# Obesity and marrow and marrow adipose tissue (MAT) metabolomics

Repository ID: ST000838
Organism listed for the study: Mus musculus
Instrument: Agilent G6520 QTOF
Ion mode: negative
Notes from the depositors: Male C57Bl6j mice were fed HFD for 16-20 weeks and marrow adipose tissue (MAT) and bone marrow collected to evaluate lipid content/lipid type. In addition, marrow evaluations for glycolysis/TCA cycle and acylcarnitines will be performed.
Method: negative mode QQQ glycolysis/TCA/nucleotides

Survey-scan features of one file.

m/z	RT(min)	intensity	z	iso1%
134.9	11.50	1.2e3	-	-
327.0	11.65	1.1e3	-	-
59.0	11.66	2.3e3	-	-
274.1	11.70	1.3e3	-	-
175.0	11.73	1.6e3	-	-
173.0	11.76	1.6e3	-	-
162.8	11.78	1.7e3	-	-
173.0	11.83	1.3e3	-	-
173.0	11.98	1.5e3	-	-
173.0	12.05	1.3e3	-	-
327.0	12.05	1.1e3	-	-
250.0	12.11	1.1e3	-	-
175.0	12.26	1.2e3	-	-
175.0	12.54	1.2e3	-	-
175.0	12.66	1.2e3	-	-
281.2	12.78	1.8e3	-	-
175.0	12.86	1.3e3	-	-
175.0	12.92	1.0e3	-	-
175.0	13.01	1.0e3	-	-
232.9	13.06	5.6e3	1	20
286.9	13.06	4.0e3	-	-
173.0	13.07	1.5e3	-	-
292.9	13.07	1.2e3	-	-
160.8	13.09	1.6e3	-	-
175.0	13.16	1.2e3	-	-
288.9	13.21	2.0e3	1	19
173.0	13.21	1.4e3	-	-
364.9	13.22	1.4e3	-	-
175.0	13.22	1.2e3	-	-
310.9	13.24	1.1e3	1	34
194.9	13.45	1.0e3	-	-
662.1	13.47	2.6e3	1	26
541.1	13.49	4.4e4	1	22
558.1	13.49	1.8e3	-	-
736.0	13.49	1.0e3	1	32
540.1	13.50	2.3e5	1	0
720.1	13.50	9.2e3	1	33
562.0	13.50	3.8e3	1	25
722.1	13.50	3.8e3	1	35
598.0	13.50	1.4e3	-	-
